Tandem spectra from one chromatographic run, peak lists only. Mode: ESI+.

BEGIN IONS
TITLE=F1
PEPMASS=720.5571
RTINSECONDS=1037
80.062 50
184.073 834
335.220 128
336.223 120
720.561 999
END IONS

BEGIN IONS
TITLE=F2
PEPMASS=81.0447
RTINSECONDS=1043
53.039 212
54.034 597
79.054 999
81.045 819
END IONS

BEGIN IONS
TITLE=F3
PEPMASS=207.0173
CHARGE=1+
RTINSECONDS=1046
115.964 999
116.972 31
133.975 473
156.991 53
158.011 39
165.991 128
184.002 260
END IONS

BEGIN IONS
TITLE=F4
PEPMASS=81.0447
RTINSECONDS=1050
54.034 745
54.042 248
79.054 999
END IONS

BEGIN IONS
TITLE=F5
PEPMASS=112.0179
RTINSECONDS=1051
79.997 33
88.004 47
89.002 798
97.009 103
98.007 999
107.013 134
110.026 69
END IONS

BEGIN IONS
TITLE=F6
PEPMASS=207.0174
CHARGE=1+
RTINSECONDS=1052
115.964 999
133.975 430
156.990 59
158.011 36
165.991 98
184.002 349
END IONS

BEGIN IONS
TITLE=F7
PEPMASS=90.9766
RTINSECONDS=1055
50.016 168
57.935 687
59.931 280
65.039 315
79.996 181
88.004 999
89.002 771
END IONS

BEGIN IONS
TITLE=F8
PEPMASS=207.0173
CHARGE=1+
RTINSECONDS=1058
115.964 999
116.972 30
133.975 446
156.991 56
158.011 36
165.991 108
184.001 331
END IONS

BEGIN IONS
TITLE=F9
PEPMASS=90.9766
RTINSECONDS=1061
50.016 321
57.935 999
59.930 277
65.039 527
75.064 273
88.004 939
89.002 952
END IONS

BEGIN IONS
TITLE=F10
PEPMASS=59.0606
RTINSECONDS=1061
50.404 27
50.961 28
59.061 999
END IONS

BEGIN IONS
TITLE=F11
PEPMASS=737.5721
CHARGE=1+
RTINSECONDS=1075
81.947 15
81.952 50
117.887 9
184.073 134
317.211 18
335.220 29
353.229 70
479.100 9
554.471 18
571.084 10
701.548 118
737.570 999
END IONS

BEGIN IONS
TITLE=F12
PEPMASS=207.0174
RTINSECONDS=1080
115.964 999
133.975 479
142.975 32
156.991 56
158.011 42
165.991 135
184.002 375
END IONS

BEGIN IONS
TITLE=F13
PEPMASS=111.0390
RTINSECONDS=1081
57.935 33
87.004 107
88.004 736
97.010 999
106.015 114
109.028 39
END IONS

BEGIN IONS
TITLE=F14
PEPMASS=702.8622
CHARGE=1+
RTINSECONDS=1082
90.976 97
142.938 60
158.964 108
164.921 30
226.951 999
294.939 55
362.926 199
430.916 63
583.305 191
END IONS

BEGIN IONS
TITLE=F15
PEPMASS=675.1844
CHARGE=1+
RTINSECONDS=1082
92.080 36
142.939 285
164.920 35
439.153 86
555.236 999
675.188 119
END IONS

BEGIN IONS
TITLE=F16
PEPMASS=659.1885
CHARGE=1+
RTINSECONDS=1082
59.913 30
59.915 53
92.082 53
142.939 281
164.921 117
184.075 33
262.888 44
463.357 58
481.366 113
520.214 94
539.241 999
659.193 104
END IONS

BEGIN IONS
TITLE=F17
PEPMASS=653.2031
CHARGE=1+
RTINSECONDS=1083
142.939 170
439.153 116
555.237 999
573.252 47
END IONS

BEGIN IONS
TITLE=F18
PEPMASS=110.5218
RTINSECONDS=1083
72.937 57
77.999 36
87.004 999
88.004 373
90.948 37
96.009 274
97.010 479
106.015 83
108.028 31
END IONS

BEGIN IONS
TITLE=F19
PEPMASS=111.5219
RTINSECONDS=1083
55.935 34
70.942 376
70.958 258
88.004 663
88.952 135
88.968 88
89.002 490
97.009 999
98.007 734
106.015 99
107.012 94
END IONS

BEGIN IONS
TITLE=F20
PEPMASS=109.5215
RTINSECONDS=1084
72.937 42
77.998 39
86.006 34
87.004 999
96.009 290
END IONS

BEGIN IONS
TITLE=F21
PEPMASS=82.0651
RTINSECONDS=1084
53.003 43
56.965 999
58.998 37
71.029 218
77.008 51
80.034 110
82.065 41
END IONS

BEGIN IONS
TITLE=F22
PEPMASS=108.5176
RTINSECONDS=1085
67.054 36
67.935 126
70.942 31
77.001 45
85.007 190
86.006 999
94.012 43
95.012 244
END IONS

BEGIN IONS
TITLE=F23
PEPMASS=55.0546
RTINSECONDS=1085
51.023 16
53.003 178
53.039 386
55.055 999
END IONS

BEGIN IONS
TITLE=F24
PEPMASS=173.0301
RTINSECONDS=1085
90.903 98
99.003 51
113.963 32
122.019 349
128.951 31
131.930 184
132.004 150
148.977 36
149.940 493
149.980 56
150.014 999
167.950 39
END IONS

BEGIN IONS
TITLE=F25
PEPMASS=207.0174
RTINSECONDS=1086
115.964 999
133.975 465
142.975 31
156.990 62
158.011 38
165.991 118
184.002 295
END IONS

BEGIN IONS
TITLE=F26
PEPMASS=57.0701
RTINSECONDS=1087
53.003 999
END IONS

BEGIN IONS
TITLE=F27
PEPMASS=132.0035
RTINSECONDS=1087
62.929 32
72.937 999
86.096 73
88.004 284
89.002 185
90.903 488
90.948 642
97.009 387
98.007 234
99.003 370
106.015 51
108.914 53
108.958 180
113.964 598
115.964 81
117.960 54
122.019 761
126.924 33
END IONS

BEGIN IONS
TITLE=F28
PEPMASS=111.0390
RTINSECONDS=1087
87.004 135
88.004 679
96.009 40
97.010 999
106.015 175
109.028 44
END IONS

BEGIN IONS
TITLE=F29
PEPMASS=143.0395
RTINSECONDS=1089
55.935 37
56.943 54
57.943 31
59.931 38
60.958 46
72.937 121
73.938 98
79.018 285
88.023 302
90.948 94
91.948 48
97.008 226
97.028 43
102.013 42
109.047 37
113.964 80
114.966 159
118.967 180
119.950 31
119.968 183
120.024 999
125.023 32
128.951 54
131.975 43
132.977 125
END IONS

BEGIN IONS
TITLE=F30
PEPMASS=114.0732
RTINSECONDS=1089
72.937 999
90.948 374
91.057 31
108.958 58
END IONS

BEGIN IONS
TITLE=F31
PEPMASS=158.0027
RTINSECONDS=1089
74.938 46
78.997 40
93.946 33
97.008 245
106.992 278
111.968 37
112.112 37
115.964 97
116.961 75
116.968 43
125.002 999
133.974 52
134.971 101
END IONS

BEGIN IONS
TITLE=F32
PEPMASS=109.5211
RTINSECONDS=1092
72.937 35
77.998 32
87.004 999
96.009 323
END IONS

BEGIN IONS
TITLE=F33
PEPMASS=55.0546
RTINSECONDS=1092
51.023 13
53.003 155
53.039 341
55.055 999
END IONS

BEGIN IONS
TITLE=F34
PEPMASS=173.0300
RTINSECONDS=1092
90.903 204
99.003 54
108.914 35
113.964 35
122.019 325
131.930 371
132.004 157
148.977 55
149.940 985
149.979 74
150.014 999
167.951 81
END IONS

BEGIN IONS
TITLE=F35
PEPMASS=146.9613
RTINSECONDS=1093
55.935 30
64.927 35
97.008 32
122.019 43
123.964 287
124.015 999
128.951 133
142.025 160
146.961 127
END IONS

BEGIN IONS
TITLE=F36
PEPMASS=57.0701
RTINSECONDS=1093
53.003 999
END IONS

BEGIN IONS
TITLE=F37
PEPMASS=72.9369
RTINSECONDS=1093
53.039 33
55.055 999
72.937 100
END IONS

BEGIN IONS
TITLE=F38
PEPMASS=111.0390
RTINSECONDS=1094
87.004 167
88.004 874
97.009 999
106.015 114
109.028 53
END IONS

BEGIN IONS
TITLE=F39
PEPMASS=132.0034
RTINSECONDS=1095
72.937 999
86.096 65
88.004 100
89.002 41
90.903 175
90.948 651
97.009 107
98.007 64
99.003 199
108.958 160
113.964 624
122.019 385
END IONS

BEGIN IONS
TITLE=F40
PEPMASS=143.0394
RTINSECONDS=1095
56.942 32
60.958 30
72.937 75
73.937 56
78.997 36
88.023 44
90.948 61
91.948 43
97.008 190
102.013 31
113.964 44
114.966 104
118.967 76
119.968 84
120.024 999
131.974 36
132.976 83
END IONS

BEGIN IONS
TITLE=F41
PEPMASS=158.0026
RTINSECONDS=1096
92.948 34
97.008 283
106.992 334
111.968 44
112.112 61
115.964 90
116.961 81
116.968 43
125.002 999
129.979 40
133.974 41
134.972 117
END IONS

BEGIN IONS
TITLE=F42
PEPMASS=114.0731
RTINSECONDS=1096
72.937 999
90.948 371
108.958 55
END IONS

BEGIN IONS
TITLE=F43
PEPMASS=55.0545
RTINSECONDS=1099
51.023 19
53.003 162
53.039 371
55.055 999
END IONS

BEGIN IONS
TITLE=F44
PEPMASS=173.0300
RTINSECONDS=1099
90.903 199
99.003 45
108.914 34
113.964 39
122.019 336
125.961 50
130.966 34
131.930 337
132.003 151
148.977 74
149.940 999
149.979 106
150.014 986
167.951 82
END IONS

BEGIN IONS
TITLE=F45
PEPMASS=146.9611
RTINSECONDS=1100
55.935 49
64.927 42
88.968 38
97.008 41
122.019 32
123.964 312
124.015 999
128.951 224
142.025 153
146.961 208
END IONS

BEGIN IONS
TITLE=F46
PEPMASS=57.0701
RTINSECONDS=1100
53.003 999
END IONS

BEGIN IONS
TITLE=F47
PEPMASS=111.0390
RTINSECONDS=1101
57.935 32
87.004 143
88.004 762
97.009 999
106.015 113
109.028 47
END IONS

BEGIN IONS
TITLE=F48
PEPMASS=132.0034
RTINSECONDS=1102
72.937 999
86.096 55
88.004 46
90.903 120
90.948 656
97.009 63
99.003 141
108.958 165
113.964 633
122.019 290
END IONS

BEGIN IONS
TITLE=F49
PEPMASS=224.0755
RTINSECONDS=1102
57.074 59
94.996 64
113.964 107
116.966 296
131.974 81
139.983 382
141.958 110
142.982 148
153.959 100
155.975 358
156.983 274
156.997 769
159.013 328
159.969 215
174.993 138
177.957 323
182.029 99
197.029 336
199.044 999
200.972 690
201.061 398
224.075 90
END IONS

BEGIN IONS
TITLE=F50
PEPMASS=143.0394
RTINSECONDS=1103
56.943 35
72.937 80
73.938 47
78.997 45
79.018 166
88.023 229
90.948 40
97.008 176
102.013 33
113.963 48
114.966 81
118.968 70
119.968 48
120.024 999
132.977 73
END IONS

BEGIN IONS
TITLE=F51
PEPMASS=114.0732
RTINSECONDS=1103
72.937 999
90.948 360
108.958 58
END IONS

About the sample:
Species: Homo sapiens
Run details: extract: lyophilized; treatment: vegan diet; method: LC-MS/MS positive, data-dependent MS2 setting IE1; material: stool
Study: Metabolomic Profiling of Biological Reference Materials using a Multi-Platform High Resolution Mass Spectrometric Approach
